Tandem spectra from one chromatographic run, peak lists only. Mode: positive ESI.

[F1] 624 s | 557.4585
555.3801 (100), 555.3041 (60), 550.9844 (43), 397.2818 (38), 292.7653 (37), 529.3416 (37), 268.2639 (35), 513.3389 (35), 550.1815 (35), 226.2543 (32), 553.3920 (32), 554.3331 (32), 157.0823 (31), 282.2678 (31), 355.0774 (30), 483.2066 (30), 526.5669 (30), 431.2684 (28)

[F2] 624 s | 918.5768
782.5638 (100), 599.5021 (46), 146.9794 (43), 783.5765 (40), 915.5605 (35), 723.4981 (34), 677.9703 (30), 600.5079 (29), 850.5587 (23), 790.0313 (22), 600.6309 (22), 756.6061 (21), 756.5375 (20), 790.1152 (20), 809.5844 (20), 916.6021 (20), 445.2913 (20), 257.0538 (19), 744.9682 (19), 789.9717 (19), 103.9611 (18), 491.9308 (18), 577.5110 (18), 118.0804 (18), 401.9388 (18), 626.5364 (17), 502.2791 (17), 552.5219 (17), 824.5356 (17), 551.4909 (17), 669.4810 (17), 405.3442 (16), 724.4927 (16), 850.6722 (16), 266.9621 (16), 401.0100 (16)

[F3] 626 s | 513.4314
511.3477 (100), 268.2615 (79), 188.1034 (45), 201.0305 (44), 511.8458 (41), 469.3178 (40), 388.7822 (39), 510.3365 (39), 227.2548 (38), 443.1777 (35), 472.7980 (35), 459.9095 (35), 353.2166 (34), 347.1001 (31), 444.9008 (31), 428.1669 (30), 342.1438 (30), 457.3914 (30), 379.2077 (29), 191.2158 (28), 511.2221 (28), 511.2615 (28), 306.8954 (28), 483.1758 (28), 456.0607 (27), 269.2630 (26), 390.2153 (26), 510.1927 (26), 303.8426 (25), 305.1479 (25), 348.1313 (24), 424.2486 (24)

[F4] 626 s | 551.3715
481.2507 (100), 357.2324 (80), 491.2249 (72), 504.3320 (70), 264.2708 (62), 384.2061 (61), 270.2780 (59), 280.2657 (59), 397.2459 (59), 482.2535 (57), 525.2664 (57), 427.2370 (55), 217.0052 (54), 269.2977 (54), 549.4836 (54), 359.2092 (52), 536.4875 (52), 485.3597 (51), 495.2456 (51), 194.0987 (50), 382.4222 (49), 480.2546 (49), 507.2716 (49), 549.2764 (49), 419.2274 (47), 445.3079 (46), 271.1553 (45), 483.2632 (45), 463.2605 (44), 531.5316 (44), 548.3489 (44), 549.3632 (36)

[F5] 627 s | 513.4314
511.3595 (100), 226.2483 (45), 308.9024 (42), 268.2639 (38), 245.1632 (37), 385.2053 (37), 146.1079 (36), 212.1966 (35), 473.9973 (35), 395.7685 (34), 510.4222 (33), 185.0356 (32), 478.7215 (32), 511.4295 (32), 382.2591 (31), 406.6992 (30), 492.4517 (30), 453.7722 (29), 510.4537 (29), 230.1130 (28), 501.0983 (28), 506.7477 (27), 333.1150 (26), 447.4013 (26), 478.3037 (26), 484.3094 (26), 251.1868 (25)

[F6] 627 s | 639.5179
636.9067 (100), 443.3456 (97), 311.0671 (94), 588.0645 (84), 625.0431 (84), 636.3878 (81), 125.1330 (79), 540.1575 (79), 636.4749 (79), 207.1410 (76), 555.7205 (76), 637.4622 (75), 201.1661 (73), 349.2757 (73), 364.3519 (73), 634.0781 (71), 278.0455 (70), 586.2904 (70), 227.9572 (68), 313.2640 (67), 539.3255 (67), 554.3004 (67), 235.2079 (63), 284.2601 (63), 530.0972 (62), 223.1201 (60), 637.4230 (60), 598.7991 (59), 565.3811 (57), 637.3486 (57), 282.2778 (56), 569.3139 (56)

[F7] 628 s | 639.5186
569.3073 (100), 637.3901 (57), 569.3438 (49), 637.3525 (44), 344.2079 (41), 364.3571 (39), 246.0643 (36), 258.0788 (34), 359.2057 (32), 158.9755 (32), 636.3245 (32), 637.6652 (31), 425.2084 (30), 604.3375 (30), 203.1376 (30), 366.3407 (30), 364.9332 (28), 459.8970 (28), 215.1046 (27), 283.2581 (27), 307.1218 (27), 376.1690 (27), 518.3274 (27), 636.4188 (27), 269.2914 (26), 549.0950 (26), 570.3188 (25), 571.4097 (25), 632.4311 (24), 360.2131 (24), 397.2740 (24), 619.6187 (24), 637.4531 (21)

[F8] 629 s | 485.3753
483.2703 (100), 442.2990 (84), 483.3623 (83), 154.0205 (79), 245.0075 (70), 482.2558 (70), 435.2231 (63), 441.0405 (63), 188.1090 (60), 320.1360 (60), 359.1190 (60), 175.0160 (59), 319.1116 (56), 413.1642 (56), 441.2913 (56), 467.3334 (56), 287.1386 (54), 303.1670 (54), 350.1836 (54), 457.1876 (54), 275.1703 (53), 387.1680 (53), 391.1790 (53), 323.6911 (47)

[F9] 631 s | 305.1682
303.1373 (100), 303.1034 (69), 270.1737 (68), 278.9055 (63), 277.0315 (58), 241.8787 (56), 244.0370 (55), 197.1570 (49), 290.8793 (49), 275.0284 (48), 164.1365 (46)

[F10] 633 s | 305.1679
303.1015 (100), 129.9908 (68), 249.8078 (56), 200.1066 (51), 275.0359 (47), 303.1385 (47), 223.1203 (43), 113.0569 (42), 277.0348 (42), 303.2191 (41), 158.9706 (40)

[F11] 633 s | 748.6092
184.0731 (100), 185.0760 (12), 746.5690 (12), 746.5918 (10), 745.6057 (10), 226.9492 (8), 744.5739 (8), 361.2734 (8), 746.5168 (6), 683.4937 (6), 603.5408 (6), 475.3716 (5), 107.0920 (5), 185.9895 (5), 217.1930 (5), 279.2678 (5), 466.3191 (5), 683.4378 (5), 393.3060 (5), 171.1164 (5), 178.1196 (5), 186.0791 (5), 746.7998 (5), 111.0415 (5), 701.4185 (5), 117.0687 (5), 627.4132 (5), 742.5543 (5), 551.6902 (5), 745.5156 (5), 106.0753 (4), 745.4669 (4), 614.4152 (4), 746.1802 (4)

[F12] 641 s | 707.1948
184.0731 (100), 705.5441 (54), 285.0056 (52), 371.1028 (46), 429.0883 (46), 703.5566 (42), 235.1773 (41), 286.0169 (40), 239.0833 (38), 355.0623 (38), 361.0289 (38), 369.3051 (38), 225.0618 (37), 356.0518 (36), 359.0266 (36), 359.0697 (36), 268.9975 (34), 298.0789 (34), 185.0694 (33), 372.1036 (33), 342.0205 (32), 432.0809 (32), 639.3991 (32), 374.1116 (32), 446.1124 (32), 563.5186 (31), 227.2068 (31), 297.0117 (30), 158.9752 (29), 641.4885 (29), 151.0743 (29), 281.2758 (29), 299.0793 (28), 340.2880 (28), 640.5416 (28), 209.0293 (27)

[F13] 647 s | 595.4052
509.2905 (100), 592.3518 (97), 525.2907 (86), 173.0817 (84), 526.2902 (84), 570.9677 (81), 232.8919 (76), 389.2260 (76), 270.9722 (73), 478.3039 (73), 454.2361 (72), 350.1837 (70), 568.1521 (66), 142.8273 (65), 174.0850 (65), 361.0217 (62), 287.1488 (61), 154.1218 (59), 170.1134 (59), 451.2222 (58), 575.5452 (58), 282.2780 (57), 336.2452 (55), 574.5481 (55), 384.1949 (54), 510.2742 (53), 447.2627 (51), 264.2751 (50), 516.3908 (50), 538.2775 (50), 593.3638 (42)

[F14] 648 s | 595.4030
324.3213 (100), 574.5508 (100), 264.2697 (97), 525.2920 (93), 173.0789 (87), 548.2792 (76), 347.1633 (74), 543.0882 (73), 287.1722 (72), 453.1552 (68), 592.4499 (68), 593.3736 (64), 593.5529 (64), 109.1066 (58), 142.0626 (58), 592.2982 (58), 526.2748 (55), 593.4113 (55), 592.3926 (54), 592.5984 (54), 501.9359 (53), 575.5492 (51), 593.4467 (51), 546.9896 (50), 570.9625 (49), 198.9487 (47), 284.2634 (47), 544.5403 (47)

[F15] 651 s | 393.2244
149.0248 (100), 205.0560 (87), 369.6532 (87), 95.0875 (85), 184.0707 (83), 251.0575 (82), 391.1982 (78), 311.0284 (77), 323.1472 (73), 366.3558 (73), 390.1722 (72), 391.3087 (67), 320.9764 (65), 214.9557 (63), 315.8503 (63), 269.0987 (62), 321.2188 (60), 375.9412 (60), 267.7135 (58), 296.9055 (58)

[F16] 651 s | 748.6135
184.0733 (100), 746.5625 (21), 744.5879 (16), 311.2614 (14), 392.3023 (14), 185.0743 (14), 361.2672 (10), 734.5621 (10), 745.6168 (10), 186.0781 (9), 416.3120 (9), 573.3228 (9), 746.4567 (9), 125.0021 (8), 294.3195 (8), 333.1766 (8), 413.1721 (8), 250.0435 (8), 156.9900 (8), 391.2339 (8), 387.2892 (8), 151.1428 (7), 167.9792 (7), 247.2083 (7), 629.6222 (7), 147.1172 (7), 319.0973 (7), 706.5593 (7), 151.0670 (7), 612.9116 (7), 666.5808 (7), 371.0966 (6), 734.6652 (6), 362.2700 (6), 510.4086 (6), 745.3863 (6)

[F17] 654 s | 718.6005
184.0730 (100), 715.4277 (29), 716.4345 (14), 423.3844 (14), 363.3194 (12), 716.5762 (12), 716.3953 (11), 97.0080 (10), 178.1140 (10), 715.4817 (10), 715.3114 (10), 715.5378 (10), 123.1203 (10), 125.0061 (10), 244.1237 (10), 262.2243 (10), 186.0816 (9), 290.2482 (9), 285.0655 (9), 582.8748 (9), 217.0989 (9), 534.2411 (9), 185.0760 (8), 226.9460 (8), 480.3393 (8), 630.2810 (8), 634.8744 (8), 716.2375 (8), 190.0429 (8), 311.2599 (8), 682.9884 (8), 629.3074 (8), 638.3430 (8), 689.9261 (8), 253.0662 (7), 314.2751 (7)

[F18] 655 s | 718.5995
184.0728 (100), 715.4235 (14), 185.0752 (13), 381.2911 (11), 287.3172 (10), 419.2521 (10), 431.3428 (9), 313.2675 (9), 327.1327 (9), 269.0922 (8), 714.6204 (8), 161.9138 (8), 137.1453 (8), 186.0735 (8), 646.3453 (8), 153.9390 (7), 649.5458 (7), 349.1753 (7), 379.2428 (7), 415.2371 (7), 714.6736 (7), 253.0569 (7), 543.3943 (7), 710.4940 (7), 716.5096 (7), 292.1427 (7), 159.9754 (6), 174.0303 (6), 442.3156 (6), 521.4209 (6), 713.6049 (6), 161.9973 (6), 431.1486 (6), 563.2875 (6), 569.3712 (6), 707.6492 (6)

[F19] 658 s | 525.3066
522.6014 (100), 433.2000 (82), 126.0069 (72), 456.3211 (71), 510.3818 (68), 355.1974 (62), 164.0090 (61), 523.3534 (61), 133.0800 (60), 408.2453 (59), 441.1783 (59), 522.3096 (57), 339.2394 (55), 407.1968 (55), 184.0680 (52), 327.2011 (52), 523.4308 (52), 423.1677 (51), 470.8708 (51), 226.1795 (50), 317.9930 (50), 284.8574 (49), 142.9389 (48), 353.3027 (46), 506.5238 (46), 194.1154 (45), 523.6039 (45), 435.1773 (44), 281.9337 (43)

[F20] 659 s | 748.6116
184.0727 (100), 185.0738 (18), 745.5970 (14), 746.5718 (14), 311.2598 (13), 417.7910 (9), 745.4459 (9), 177.0219 (8), 744.5771 (8), 567.4502 (7), 341.2908 (7), 441.2827 (7), 744.6968 (7), 312.2574 (7), 340.2971 (7), 247.2119 (7), 120.9665 (6), 121.9071 (6), 553.7806 (6), 746.5130 (6), 146.9797 (6), 149.1925 (6), 537.3636 (6), 663.6154 (6), 222.1791 (6), 274.8765 (6), 98.0395 (6), 739.5373 (6), 574.5096 (6), 431.2229 (6), 553.5325 (6), 603.5209 (6), 360.3263 (5), 441.2368 (5), 624.2723 (5), 183.8252 (5)

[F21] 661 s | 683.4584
613.3421 (100), 615.4907 (84), 681.4165 (84), 681.4998 (71), 653.3896 (70), 681.9337 (69), 665.4102 (66), 567.4880 (62), 614.3654 (60), 341.3532 (56), 652.4034 (54), 145.9612 (51), 356.0865 (51), 412.2789 (51), 617.4067 (51), 275.0348 (50), 598.3755 (50), 265.2906 (49), 628.5344 (49), 200.1205 (48), 334.1469 (44), 401.2291 (44), 667.4902 (44), 680.3397 (41), 645.6120 (40), 679.8934 (39), 184.1058 (38), 287.1418 (38), 389.2885 (38), 532.7020 (38), 227.1949 (37), 409.0013 (37), 662.4620 (37), 679.4889 (37), 680.4279 (36), 601.2844 (35)

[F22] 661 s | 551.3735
158.9766 (100), 275.0385 (58), 280.2632 (56), 129.0698 (47), 481.2633 (32), 122.0982 (28), 172.1145 (28), 186.0844 (25), 228.1224 (25), 549.7382 (25), 179.1005 (24), 535.4744 (23), 227.8581 (22), 264.2288 (22), 156.1412 (22), 450.1406 (22), 263.2351 (21), 475.4926 (21), 245.2285 (21), 426.2303 (21), 184.1085 (20), 280.2092 (20), 547.3339 (20), 127.0566 (19), 239.0834 (19), 479.3571 (19), 155.0715 (19), 273.0982 (19), 468.1524 (19), 213.1104 (19), 267.2222 (19), 137.1313 (18), 159.9905 (18), 446.3582 (18), 485.3474 (18), 548.4142 (18)

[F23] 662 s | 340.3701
321.1866 (100), 201.8353 (96), 256.2569 (93), 214.2183 (84), 304.3109 (79), 173.0815 (76), 196.2025 (76), 219.1734 (76), 144.1403 (74), 200.1993 (74), 279.8063 (73), 323.1613 (71), 338.3438 (70), 336.0479 (67), 294.7804 (66), 236.9930 (64), 273.1343 (64), 232.9857 (60), 286.6868 (60), 288.7284 (60), 147.0665 (59), 322.3143 (57), 235.1179 (56), 280.1192 (51)

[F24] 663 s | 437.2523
435.2684 (100), 280.2458 (89), 373.9995 (78), 184.8894 (77), 352.1069 (72), 427.3398 (72), 333.1838 (71), 105.8745 (69), 366.6908 (66), 169.0484 (65), 223.1170 (63), 315.1187 (63), 346.2888 (63), 353.1118 (57)

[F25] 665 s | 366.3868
349.3449 (100), 350.3539 (28), 351.3476 (27), 135.1164 (26), 282.2801 (24), 332.3575 (21), 364.1744 (21), 280.8421 (20), 163.1513 (19), 331.3402 (19), 225.2587 (18), 111.0812 (17), 339.8402 (17), 226.2176 (17), 254.2476 (17), 331.3740 (17), 149.1315 (17), 307.3376 (17), 165.1682 (16), 142.1289 (16), 231.1823 (15), 156.1385 (15), 184.1674 (15), 99.0783 (15), 268.2637 (15), 282.1472 (15), 109.1020 (14), 233.8914 (14), 288.6877 (14), 319.7477 (14), 217.1252 (14), 114.0892 (14), 128.1066 (14), 311.3159 (14), 364.2238 (14), 180.1749 (13)

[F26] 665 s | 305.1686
303.1000 (100), 277.0343 (89), 161.1222 (72), 302.1318 (72), 263.0851 (65), 119.9271 (60), 277.3026 (60), 185.8373 (57), 265.2094 (56), 234.1471 (55), 294.7939 (55), 296.6859 (55), 303.1441 (54), 129.0713 (41)

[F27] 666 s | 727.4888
184.0726 (100), 725.4432 (94), 657.3566 (64), 175.0974 (56), 341.3162 (56), 133.0891 (54), 346.0111 (52), 725.9871 (52), 408.2489 (51), 250.1786 (49), 322.1035 (47), 392.2929 (46), 390.2812 (45), 392.3205 (45), 723.5104 (45), 337.2625 (44), 591.4797 (44), 365.2748 (43), 517.3851 (42), 175.1316 (41), 469.2960 (41), 724.3745 (41), 294.3125 (40), 650.9606 (40), 685.4808 (40), 417.2420 (39), 424.2484 (39), 659.6284 (39), 725.5674 (39), 203.1799 (38), 481.9126 (38), 563.4710 (38), 575.0289 (38), 587.5526 (38), 590.4689 (38), 366.3707 (37)

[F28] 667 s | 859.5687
808.5683 (100), 850.5552 (82), 807.7487 (76), 184.0708 (72), 167.1113 (69), 675.5328 (69), 798.4855 (66), 654.3505 (64), 299.0137 (61), 433.1995 (61), 590.5075 (61), 774.5007 (61), 855.5815 (61), 856.6082 (61), 174.9789 (60), 217.1105 (60), 800.5500 (60), 605.8978 (59), 625.5126 (58), 491.3040 (57), 528.3392 (56), 164.9298 (55), 244.9449 (55), 616.5018 (55), 791.4984 (55), 530.4493 (53), 136.0546 (51), 441.3074 (51), 771.4696 (51), 799.5540 (51), 856.4753 (51), 676.5229 (50), 679.7217 (50), 266.2797 (49), 595.0509 (49), 857.6486 (49)

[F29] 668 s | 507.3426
437.2300 (100), 505.3007 (90), 481.2663 (86), 505.1899 (86), 253.1135 (83), 188.1006 (78), 504.2978 (78), 320.7088 (75), 490.9953 (74), 243.1206 (73), 375.2045 (73), 169.1259 (70), 463.3758 (70), 459.2140 (69), 504.3167 (69), 504.9796 (68), 110.0394 (64), 303.1111 (64), 366.9878 (64), 287.1314 (61), 407.2044 (61), 409.1417 (61), 438.2291 (61), 505.8071 (61), 497.4348 (60), 504.8008 (60), 237.2196 (58), 241.0652 (58), 289.2896 (58), 449.2626 (58), 302.3773 (56), 505.3338 (56), 159.8318 (53), 367.2737 (51), 261.2618 (49), 419.2598 (48)

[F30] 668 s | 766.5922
184.0732 (100), 146.9834 (78), 762.5927 (61), 459.2453 (36), 185.0752 (32), 311.2542 (31), 756.5640 (29), 339.2895 (28), 763.5936 (24), 758.5425 (23), 734.5566 (21), 707.5054 (20), 750.5217 (18), 431.2199 (18), 226.9458 (18), 757.5403 (17), 104.0685 (17), 165.1675 (17), 185.0976 (17), 164.0104 (16), 544.3958 (16), 95.0836 (15), 177.1143 (15), 205.1042 (15), 565.5383 (15), 763.5421 (15), 707.4684 (14), 165.0883 (14), 682.4838 (14), 334.2520 (14), 585.4982 (14), 126.1318 (13), 166.0585 (13), 291.2386 (13), 357.3487 (13), 447.4049 (13)

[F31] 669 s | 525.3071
506.5392 (100), 455.3089 (98), 268.2973 (87), 522.6050 (79), 523.2161 (45), 248.2095 (44), 522.8116 (42), 427.2287 (38), 192.8313 (37), 458.9585 (36), 361.6566 (35), 279.1378 (33), 522.3408 (33), 523.2859 (33), 315.1787 (32), 257.2897 (31), 140.8274 (31), 230.8679 (31), 269.3048 (31), 452.2745 (31), 494.8825 (30), 519.8317 (30), 275.0380 (29), 523.4760 (29), 401.1054 (28), 453.1804 (28), 276.1543 (27), 479.2915 (27), 198.8981 (26), 457.3275 (26), 485.3493 (26), 511.4877 (26), 523.6179 (25), 425.2162 (25), 478.1685 (25), 522.2974 (25)

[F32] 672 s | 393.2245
173.0921 (100), 261.1400 (89), 343.1494 (79), 334.7037 (68), 373.2191 (68), 119.0661 (65), 322.2431 (65), 391.1959 (62), 259.1121 (59), 130.0361 (58), 306.7279 (56)

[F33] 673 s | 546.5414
133.0845 (100), 481.2599 (99), 209.1241 (79), 530.4037 (78), 391.2022 (68), 365.2787 (65), 502.3679 (65), 282.2743 (64), 304.2866 (63), 440.6516 (58), 526.5345 (56), 293.1260 (54), 395.1985 (54), 504.2469 (54), 544.8185 (54), 345.1531 (53), 506.2414 (53), 543.5190 (52), 388.8605 (51), 474.2438 (51), 487.3083 (51), 324.2458 (49), 492.9017 (49), 543.4495 (49), 544.3774 (48), 441.2991 (47), 437.2296 (46), 168.0720 (44), 544.2708 (44)

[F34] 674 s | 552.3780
515.0212 (100), 550.3390 (100), 531.5497 (95), 167.0830 (93), 201.0813 (93), 292.1595 (93), 310.3199 (93), 550.6247 (93), 264.2724 (90), 463.2475 (90), 549.5085 (90), 277.1006 (88), 281.0489 (87), 303.1409 (85), 497.2885 (85), 550.4611 (85), 97.0668 (83), 305.1652 (83), 361.1687 (82), 482.2578 (82), 505.2392 (82), 327.2260 (80), 252.2661 (77), 549.3859 (77), 159.0105 (75), 179.1110 (72), 405.1997 (72), 513.3115 (72), 549.3170 (72), 485.2814 (70), 536.4947 (70), 284.2900 (68), 423.1879 (68), 500.4879 (68), 544.0572 (68), 108.0782 (67)

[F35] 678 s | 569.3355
567.3427 (100), 268.2956 (96), 222.0037 (84), 566.3296 (83), 226.9489 (79), 227.9477 (77), 554.2991 (77), 182.1885 (67), 229.1538 (67), 458.9450 (65), 369.3351 (63), 218.1052 (61), 407.2321 (60), 553.3862 (60), 403.3431 (59), 409.7653 (59), 483.1750 (59), 566.3456 (57), 349.1894 (56), 529.0934 (56), 467.1949 (55), 122.0958 (54), 567.4874 (54), 227.1584 (52), 269.3038 (52), 514.3840 (52), 107.0876 (51), 305.0953 (51), 309.7555 (51), 430.9174 (51), 567.4158 (51), 425.1950 (50), 476.0211 (50), 501.4045 (50), 505.0820 (50), 339.2972 (49)

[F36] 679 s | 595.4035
525.2844 (100), 473.3241 (53), 593.4420 (41), 226.1191 (34), 109.1001 (31), 281.2619 (31), 524.2809 (30), 547.4024 (30), 592.4730 (30), 149.0560 (30), 199.0548 (30), 211.0962 (30), 577.2676 (30), 329.1067 (29), 260.1222 (29), 309.2479 (28), 345.1118 (28), 454.3364 (28), 432.2015 (26), 547.1837 (26), 173.0785 (26), 186.0893 (25), 318.2654 (24), 526.2734 (24), 239.0828 (23), 380.2303 (23), 158.9650 (23), 331.1852 (23), 534.4838 (23), 572.8689 (23), 591.4778 (23), 592.3839 (23), 99.0049 (22), 552.4691 (22), 226.9485 (22), 271.1515 (22)

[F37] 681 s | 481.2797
441.2955 (100), 226.9525 (32), 357.0852 (31), 241.1824 (29), 411.2205 (27), 440.1459 (27), 434.1562 (26), 174.1429 (25), 407.2041 (24), 413.2685 (24), 410.1884 (23), 478.3593 (23), 167.0674 (23), 124.0313 (22), 287.1414 (22), 457.8036 (22), 304.9286 (21), 347.1627 (21), 199.0943 (21), 357.1304 (20), 479.2408 (20), 479.2866 (20), 478.3071 (18), 443.2944 (18), 478.7859 (18), 479.7719 (18), 237.0877 (18), 241.8967 (17), 441.5327 (17), 462.4253 (16), 479.3628 (15)

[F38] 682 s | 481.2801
479.3309 (100), 441.2959 (58), 337.1612 (29), 314.9882 (28), 463.5005 (24), 210.1180 (23), 479.2679 (22), 188.1172 (21), 260.1378 (21), 478.3167 (21), 385.1701 (20), 158.9604 (20), 315.2071 (20), 177.1039 (19), 456.2946 (19), 395.2264 (19), 382.0684 (18), 267.1344 (17), 415.2128 (17), 469.3524 (17), 142.9532 (16), 217.0932 (15), 273.2495 (15), 436.3568 (15), 442.2975 (15)

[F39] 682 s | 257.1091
255.1851 (100), 223.1082 (61), 167.0857 (55), 199.8308 (54), 151.0499 (50), 241.1612 (47), 239.1511 (45), 139.0108 (43), 216.1299 (42), 186.1875 (40), 254.1626 (40), 173.1182 (38), 254.9942 (37), 255.1227 (36)

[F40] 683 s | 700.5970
682.5610 (100), 264.2691 (86), 521.5103 (58), 520.5129 (42), 265.2701 (36), 184.0745 (29), 282.2819 (25), 683.5664 (24), 538.5147 (23), 252.2703 (21), 698.4492 (13), 418.1042 (12), 303.1912 (11), 521.5800 (11), 539.5119 (11), 566.7586 (10), 158.9665 (10), 263.9477 (10), 469.2793 (10), 519.2109 (10), 196.0829 (9), 227.9543 (9), 339.2871 (9), 431.9380 (9), 490.4891 (9), 566.8876 (9), 264.0253 (9), 283.2824 (9), 361.3505 (9), 698.6410 (9), 155.1088 (8), 327.3019 (8), 561.4523 (8), 231.0888 (8), 362.9093 (8), 374.2730 (8)

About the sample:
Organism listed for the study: Homo sapiens
Mass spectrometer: maXis
Preparation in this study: Samples extracted with ethyl acetate or methanol; analysed by LC-MS/MS on a maXis qTOF instrument.
Extract: ethyl acetate
Clinical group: cystic fibrosis
Data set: Lung cysticFibrosis tandemMS
